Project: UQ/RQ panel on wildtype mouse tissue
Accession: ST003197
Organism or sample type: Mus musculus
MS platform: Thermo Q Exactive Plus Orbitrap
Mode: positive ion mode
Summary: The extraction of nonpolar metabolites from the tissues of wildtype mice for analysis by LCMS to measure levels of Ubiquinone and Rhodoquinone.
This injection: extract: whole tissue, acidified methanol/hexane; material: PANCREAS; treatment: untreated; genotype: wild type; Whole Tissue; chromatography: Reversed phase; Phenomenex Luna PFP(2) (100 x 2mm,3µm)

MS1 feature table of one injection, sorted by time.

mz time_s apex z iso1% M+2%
873.788 388 2.8e4 - - -
835.573 388 2.8e4 - - -
937.726 388 2.3e4 1 53 -
933.696 388 2.2e4 - - -
922.748 388 2.0e4 - - -
923.782 388 1.7e4 - - -
619.430 388 1.7e4 - - -
611.581 389 3.1e4 - - -
679.482 389 2.1e4 - - -
917.707 389 2.0e4 - - -
635.457 389 1.9e4 - - -
750.526 389 1.7e4 - - -
935.713 390 2.7e4 - - -
723.508 390 1.8e4 - - -
753.512 390 1.7e4 - - -
929.762 391 3.5e4 1 69 -
925.821 391 3.0e4 - - -
950.822 391 1.9e4 1 59 -
925.796 391 2.0e4 1 66 -
971.745 391 1.9e4 - - -
636.597 392 2.4e4 - - -
924.810 392 3.7e4 - - -
665.463 392 3.7e4 - - -
881.648 392 2.3e4 1 61 -
702.542 392 1.6e4 - - -
917.720 393 2.1e4 - - -
809.583 393 1.6e4 - - -
716.548 394 1.6e4 1 50 -
614.483 395 1.6e4 - - -
647.464 395 1.5e4 - - -
811.597 396 1.7e4 - - -
611.591 396 2.7e4 - - -
818.476 396 2.1e4 - - -
819.596 396 1.8e4 - - -
792.554 396 1.7e4 - - -
693.457 396 1.6e4 - - -
836.575 396 1.5e4 - - -
882.688 398 1.8e4 - - -
806.576 398 1.6e4 - - -
884.686 399 2.2e4 - - -
865.721 399 1.8e4 1 79 -
664.624 399 3.6e4 - - -
868.705 400 1.6e4 - - -
907.675 400 2.5e4 - - -
885.690 400 2.2e4 - - -
891.700 400 2.1e4 - - -
631.625 400 1.9e4 - - -
624.599 400 1.9e4 1 47 -
732.554 400 1.8e4 - - -
635.465 400 1.8e4 - - -
643.368 400 1.8e4 - - -
949.664 400 1.6e4 - - -
683.638 400 1.6e4 - - -
694.634 401 2.7e4 - - -
665.628 401 1.8e4 - - -
652.630 402 2.0e4 1 48 -
881.658 402 3.0e4 - - -
780.549 402 2.1e4 - - -
643.361 403 1.8e4 - - -
819.606 403 1.6e4 - - -
731.405 403 1.6e4 - - -
682.636 404 3.3e4 - - -
759.580 404 2.0e4 - - -
972.748 404 1.8e4 - - -
955.770 404 2.1e4 1 63 -
610.605 405 2.8e4 - - -
950.830 405 1.7e4 1 68 -
710.513 406 1.6e4 - - -
947.748 407 2.2e4 1 70 -
940.741 407 2.0e4 1 64 -
898.752 407 1.8e4 - - -
731.424 407 1.6e4 - - -
610.597 408 3.0e4 - - -
931.781 408 2.0e4 1 68 -
963.716 408 1.8e4 - - -
767.532 408 1.5e4 - - -
601.530 409 3.4e4 - - -
964.715 409 2.0e4 1 56 -
907.782 410 4.5e4 - - -
652.446 410 1.6e4 - - -
651.447 411 1.7e4 - - -
927.733 411 1.7e4 - - -
796.538 412 1.6e4 - - -
605.414 412 2.0e4 - - -
951.669 412 1.6e4 - - -
914.735 413 2.5e4 - - -
643.366 413 2.1e4 - - -
819.600 413 2.0e4 1 54 -
687.387 413 1.9e4 - - -
937.716 413 3.3e4 1 79 70
914.746 413 2.2e4 - - -
837.241 413 2.1e4 - - -
855.743 414 3.4e4 1 17 -
853.173 415 2.9e4 1 64 63
912.717 415 2.5e4 - - -
883.675 415 2.4e4 - - -
660.492 416 1.7e4 - - -
631.626 416 1.6e4 - - -
913.720 417 2.7e4 - - -
907.652 417 2.4e4 - - -
863.620 417 2.2e4 - - -
822.761 417 2.1e4 1 69 -
908.674 417 1.6e4 - - -
934.700 417 1.6e4 - - -
738.515 418 1.7e4 - - -
761.594 419 1.5e4 - - -
867.702 420 2.3e4 - - -
886.705 420 1.8e4 - - -
631.548 420 1.7e4 - - -
879.613 420 1.6e4 - - -
677.480 420 1.6e4 - - -
614.492 420 1.7e4 - - -
905.619 421 1.5e4 - - -
615.586 421 3.8e4 - - -
732.555 425 1.7e4 - - -
796.542 426 1.5e4 - - -
947.759 426 2.4e4 - - -
907.663 426 2.3e4 - - -
811.593 426 1.5e4 - - -
884.693 427 2.3e4 - - -
886.696 428 1.5e4 - - -
910.706 429 2.9e4 - - -
883.698 430 3.6e4 - - -
753.514 430 1.6e4 - - -
867.727 431 3.3e4 1 54 -
610.606 431 2.5e4 - - -
615.575 431 4.1e4 - - -
809.575 432 1.5e4 - - -
626.670 432 2.6e4 1 43 -
907.652 434 3.0e4 - - -
885.697 434 3.0e4 1 57 38
933.688 434 2.3e4 - - -
796.525 434 1.8e4 - - -
880.601 434 1.8e4 - - -
905.634 434 1.6e4 - - -
892.693 434 1.6e4 - - -
857.679 434 1.6e4 - - -
938.733 435 1.5e4 - - -
894.717 436 3.1e4 - - -
642.505 436 1.6e4 - - -
884.692 436 2.2e4 - - -
811.601 436 1.6e4 - - -
738.513 438 1.9e4 - - -
679.479 440 2.8e4 - - -
909.680 440 2.1e4 - - -
605.415 440 2.0e4 - - -
808.574 440 1.6e4 - - -
693.467 440 1.6e4 - - -
677.471 442 2.4e4 - - -
949.785 442 2.1e4 1 73 -
934.816 442 1.5e4 - - -
880.616 444 1.7e4 - - -
818.455 444 1.7e4 - - -
687.386 444 1.6e4 - - -
643.365 444 1.6e4 - - -
672.530 445 2.2e4 - - -
965.733 445 1.6e4 - - -
942.762 445 2.0e4 - - -
615.585 446 3.3e4 - - -
652.447 446 2.5e4 - - -
904.839 446 2.4e4 - - -
649.444 446 1.7e4 - - -
614.491 446 1.7e4 - - -
941.745 447 2.0e4 - - -
653.450 447 1.7e4 - - -
796.542 447 1.6e4 - - -
883.786 447 3.8e4 - - -
651.452 447 2.4e4 - - -
900.740 447 1.9e4 1 61 -
929.767 448 1.6e4 2 81 -
850.791 451 4.5e4 - - -
915.723 451 1.8e4 - - -
935.713 452 2.5e4 - - -
806.569 452 1.6e4 - - -
734.566 452 1.5e4 - - -
951.666 452 1.5e4 - - -
731.423 453 1.6e4 - - -
796.521 453 1.8e4 - - -
667.459 453 1.5e4 - - -
687.387 454 1.7e4 - - -
792.558 454 1.5e4 - - -
610.597 455 2.7e4 - - -
912.722 455 2.6e4 - - -
913.713 455 2.5e4 - - -
666.463 455 1.6e4 - - -
619.424 455 1.6e4 - - -
916.742 455 1.6e4 - - -
643.363 455 1.5e4 - - -
851.801 455 2.0e4 - - -
917.719 455 2.0e4 - - -
907.635 455 2.0e4 - - -
940.725 455 1.9e4 1 74 -
885.698 456 2.3e4 - - -
922.752 456 1.8e4 - - -
809.580 456 1.7e4 - - -
732.558 458 1.6e4 - - -
899.754 458 1.6e4 - - -
851.791 458 1.6e4 - - -
841.675 458 1.6e4 1 56 -
806.561 458 1.5e4 - - -
635.464 459 1.8e4 - - -
891.689 460 2.2e4 - - -
775.574 460 1.9e4 1 70 -
649.445 460 1.9e4 1 52 -
915.703 460 1.7e4 - - -
774.436 460 2.1e4 - - -
909.689 461 4.2e4 - - -
687.401 461 1.6e4 - - -
908.674 461 1.5e4 - - -
796.522 464 1.6e4 - - -
937.727 465 2.4e4 1 62 -
910.700 465 2.3e4 - - -
870.714 465 1.9e4 - - -
936.719 465 1.7e4 - - -
924.775 465 1.6e4 - - -
858.669 465 1.6e4 - - -
896.731 466 3.5e4 - - -
780.549 466 2.5e4 - - -
765.526 467 1.5e4 - - -
871.731 469 1.8e4 - - -
861.615 469 1.6e4 1 48 -
939.734 469 1.5e4 - - -
774.447 471 2.5e4 - - -
912.727 471 2.4e4 - - -
933.698 471 1.8e4 - - -
892.690 471 1.6e4 - - -
939.745 471 1.6e4 - - -
833.576 471 1.5e4 - - -
806.565 472 2.3e4 - - -
870.721 472 1.9e4 - - -
658.511 472 1.8e4 - - -
784.584 473 3.5e4 - - -
922.747 473 2.3e4 - - -
751.524 473 1.5e4 - - -
649.437 474 2.0e4 - - -
616.466 474 1.8e4 - - -
809.586 474 1.7e4 - - -
738.505 475 1.7e4 - - -
879.615 477 1.7e4 - - -
905.636 477 1.5e4 - - -
638.615 478 2.2e4 - - -
871.716 480 1.6e4 1 51 -
631.550 480 1.8e4 - - -
939.731 480 1.6e4 - - -
738.507 481 1.9e4 - - -
610.612 481 3.2e4 - - -
811.597 481 2.1e4 - - -
765.524 481 1.6e4 - - -
642.511 481 1.7e4 1 48 -
868.704 482 1.5e4 - - -
614.491 483 1.8e4 - - -
750.526 483 1.8e4 - - -
774.434 483 1.9e4 - - -
922.747 483 1.9e4 - - -
702.536 483 1.6e4 - - -
898.760 483 1.8e4 - - -
635.464 483 2.1e4 - - -
809.588 483 1.9e4 - - -
871.716 484 1.5e4 - - -
638.605 484 2.1e4 - - -
649.435 484 1.7e4 - - -
818.456 484 1.8e4 1 29 -
796.523 484 1.7e4 - - -
836.582 484 1.6e4 - - -
687.388 484 1.5e4 - - -
785.589 485 2.1e4 - - -
677.475 485 1.6e4 - - -
615.574 485 4.4e4 - - -
907.661 485 2.8e4 - - -
912.722 485 2.1e4 - - -
910.690 485 2.1e4 - - -
757.459 485 1.9e4 - - -
871.726 485 1.8e4 - - -
687.389 485 1.6e4 - - -
638.617 485 1.8e4 - - -
907.669 486 2.7e4 - - -
649.436 486 1.8e4 - - -
693.471 486 1.5e4 - - -
796.522 486 1.6e4 - - -
619.429 486 1.6e4 - - -
744.567 487 1.7e4 - - -
806.567 487 2.0e4 - - -
907.658 487 2.0e4 - - -
640.592 487 2.0e4 - - -
737.546 487 2.0e4 - - -
732.547 487 1.6e4 1 65 -
752.514 488 2.9e4 1 61 -
912.716 488 2.3e4 - - -
910.683 488 2.3e4 - - -
796.522 488 2.1e4 - - -
863.621 488 2.0e4 1 56 -
757.454 488 1.9e4 - - -
869.712 489 3.6e4 - - -
774.448 489 3.0e4 - - -
883.679 489 3.0e4 1 78 -
885.698 489 2.9e4 1 58 41
917.708 489 2.8e4 - - -
867.700 489 2.8e4 1 74 -
923.778 489 2.7e4 - - -
913.722 489 2.6e4 1 41 55
879.607 489 2.6e4 1 63 -
891.690 489 2.5e4 - - -
933.692 489 2.5e4 1 55 -
922.742 489 2.5e4 - - -
898.739 489 2.1e4 - - -
861.493 489 2.1e4 - - -
927.190 489 1.8e4 - - -
927.735 489 1.8e4 1 72 -
687.386 489 1.7e4 - - -
871.730 489 1.7e4 - - -
938.734 489 1.6e4 - - -
939.746 489 1.6e4 1 52 -
931.684 489 1.5e4 1 61 -
670.423 489 1.5e4 - - -
836.576 489 1.5e4 - - -
872.727 489 1.5e4 - - -
631.544 489 2.0e4 - - -
905.644 489 1.6e4 - - -
907.667 489 3.2e4 - - -
913.713 489 2.3e4 - - -
879.612 489 2.2e4 1 72 -
693.466 489 1.7e4 1 40 -
939.734 489 1.7e4 1 51 -
677.474 489 1.6e4 - - -
731.408 489 1.5e4 - - -
757.465 489 2.1e4 - - -
660.494 489 1.7e4 - - -
809.587 489 1.7e4 - - -
753.515 489 1.7e4 - - -
605.417 490 2.1e4 - - -
811.596 490 2.2e4 - - -
935.693 490 2.2e4 - - -
635.467 490 1.7e4 - - -
677.480 490 1.7e4 - - -
861.616 490 1.6e4 - - -
610.599 490 2.6e4 1 48 -
922.751 490 2.2e4 - - -
783.571 490 2.1e4 - - -
892.693 490 1.7e4 - - -
730.563 490 1.6e4 - - -
785.590 491 1.8e4 - - -
605.528 491 1.6e4 - - -
744.567 491 1.6e4 - - -
792.569 491 1.5e4 - - -
638.605 491 2.3e4 - - -
649.443 491 1.9e4 - - -
789.632 491 1.6e4 - - -
614.495 491 1.5e4 - - -
732.555 491 1.7e4 - - -
785.582 492 1.7e4 - - -
686.394 492 4.3e4 - - -
907.664 492 3.0e4 - - -
912.720 492 2.3e4 - - -
922.747 492 2.0e4 1 66 -
643.367 492 1.9e4 - - -
905.654 492 1.8e4 1 47 -
870.727 492 1.6e4 - - -
881.658 492 1.6e4 - - -
731.424 492 1.5e4 - - -
610.611 492 2.4e4 - - -
904.848 492 2.3e4 - - -
910.790 493 2.2e4 - - -
679.482 493 3.5e4 - - -
907.674 494 2.3e4 - - -
681.488 494 4.1e4 1 32 -
909.789 494 3.8e4 - - -
605.540 494 2.0e4 - - -
927.774 494 1.8e4 - - -
614.489 494 1.6e4 - - -
677.472 494 1.6e4 - - -
660.493 494 1.6e4 - - -
716.554 494 2.0e4 1 46 -
883.661 495 2.3e4 1 78 -
870.719 495 1.6e4 - - -
926.776 495 3.6e4 - - -
935.695 495 1.7e4 - - -
899.762 495 1.6e4 - - -
774.448 496 2.9e4 - - -
621.443 496 2.6e4 - - -
927.746 496 1.7e4 1 60 -
867.702 497 2.4e4 1 61 -
884.665 497 1.9e4 - - -
939.741 497 1.7e4 - - -
871.731 497 1.6e4 1 46 -
913.715 497 2.2e4 - - -
923.779 497 2.1e4 - - -
631.550 497 2.0e4 - - -
922.745 497 2.0e4 - - -
677.480 497 1.8e4 - - -
819.602 497 1.7e4 - - -
841.678 497 1.7e4 1 75 58
818.453 497 1.7e4 - - -
927.768 497 1.7e4 - - -
880.627 497 1.6e4 - - -
693.464 497 1.6e4 - - -
907.667 497 2.8e4 1 58 -
610.600 497 2.7e4 - - -
621.434 497 2.6e4 - - -
605.418 497 1.9e4 - - -
753.505 497 1.5e4 - - -
